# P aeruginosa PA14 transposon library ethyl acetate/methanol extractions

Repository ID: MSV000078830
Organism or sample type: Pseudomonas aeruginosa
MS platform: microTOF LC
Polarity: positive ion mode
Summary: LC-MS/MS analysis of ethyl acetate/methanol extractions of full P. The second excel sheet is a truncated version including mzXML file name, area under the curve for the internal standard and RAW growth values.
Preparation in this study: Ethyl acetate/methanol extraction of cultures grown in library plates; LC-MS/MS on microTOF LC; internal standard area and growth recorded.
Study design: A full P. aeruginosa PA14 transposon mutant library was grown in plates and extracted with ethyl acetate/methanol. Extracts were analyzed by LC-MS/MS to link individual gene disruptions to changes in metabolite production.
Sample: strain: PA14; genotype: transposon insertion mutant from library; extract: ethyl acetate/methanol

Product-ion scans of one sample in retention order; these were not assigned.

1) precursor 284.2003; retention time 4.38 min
large (> 10 %) | 146.0617 158.0609 159.0685 160.0765 162.0566 172.0770 174.0555 175.0632 176.0695 183.0704 184.0758 185.0833 186.0590 188.0734 198.0925 199.0953 202.0864 212.1087 226.1266 240.1397 284.2002
small (≤ 10 %) | 145.0524

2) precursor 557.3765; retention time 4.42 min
large (> 10 %) | 270.1848 271.1881 272.2033 273.1981 286.1796 287.1857 288.1941 289.1972
small (≤ 10 %) | 159.0732 188.1306 189.1549 196.0812 254.1840 257.1089 258.1218 289.0855 298.2148 300.2012 399.7159 399.8944 406.8456 446.3703

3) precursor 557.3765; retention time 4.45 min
large (> 10 %) | 270.1845 271.1884 272.2002 273.2100 286.1801 287.1905 288.1962
small (≤ 10 %) | 146.0617 159.0808 160.0792 182.8694 183.1971 184.0781 185.0864 199.1051 244.1626 272.9939 284.8305 289.2036 300.2004 301.1730 302.1916

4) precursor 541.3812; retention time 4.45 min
large (> 10 %) | 270.1850 271.1890 272.2003 273.2083
small (≤ 10 %) | 159.0694 186.0899 242.1548 250.2557 286.1876 288.1967 352.0621

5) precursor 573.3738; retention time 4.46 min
large (> 10 %) | 285.1919 286.1802 287.1770 288.1959 289.2031
small (≤ 10 %) | 98.9845 174.0571 176.0642 187.0999 198.0851 215.0663 221.1188 240.1426 254.1528 261.1612 265.0279 270.2102 272.2112 274.1852 284.2012 298.2158 425.2752

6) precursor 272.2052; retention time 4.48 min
large (> 10 %) | 159.0688 172.0763 184.0757 185.0818 270.1857 272.2021
small (≤ 10 %) | 130.0677 145.0542 146.0615 158.0599 160.0728 168.0805 173.0810 174.0874 175.0625 186.0889 188.0718 198.0911 199.0967 214.1187

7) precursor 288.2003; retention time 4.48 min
large (> 10 %) | 159.0683 162.0554 172.0752 175.0618 184.0754 186.0870 198.0920 286.1808 288.1961
small (≤ 10 %) | 146.0583 158.0587 160.0725 173.0809 174.0556 176.0690 183.0687 185.0810 188.0713 199.0961 226.1201 240.1373 270.1848

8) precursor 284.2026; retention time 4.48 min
large (> 10 %) | 130.0652 146.0601 158.0580 159.0682 160.0738 162.0555 172.0752 174.0547 175.0634 183.0659 184.0763 185.0827 186.0579 188.0704 198.0915 212.1065 226.1255 240.1401 284.2009
small (≤ 10 %) | 171.0679 199.0988 202.0861

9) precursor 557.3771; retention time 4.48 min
large (> 10 %) | 270.1859 271.1888 272.1996 286.1823 287.1848 288.1964 289.2009
small (≤ 10 %) | 159.0683 162.0607 176.0638 186.0987 199.0996 202.1058 204.2044 273.2049 284.2099 285.2031 288.3366 290.2013 329.2184 358.9596 531.2504

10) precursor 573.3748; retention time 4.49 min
large (> 10 %) | 286.1769 287.1826 288.1941
small (≤ 10 %) | 132.0408 169.0974 202.0967 267.0857 272.2144 284.2011 285.2046 287.9147 290.2230 294.1890 298.2035 299.2188 300.2217 313.1922 314.2255 387.1973 427.1470 550.1769 557.2864

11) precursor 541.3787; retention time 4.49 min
large (> 10 %) | 270.1855 271.1868 272.2004 273.2029
small (≤ 10 %) | 120.0369 159.0754 186.0981 199.0546 211.1299 229.0936 269.2882 272.0672 274.2056 286.1809 392.1295 428.8481

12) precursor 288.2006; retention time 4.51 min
large (> 10 %) | 159.0691 175.0633 286.1814 288.1978
small (≤ 10 %) | 146.0591 158.0601 160.0730 162.0549 172.0753 173.0811 174.0579 176.0686 183.0697 184.0764 185.0808 186.0877 188.0726 198.0919 199.0964 214.1217 240.1386 270.1859
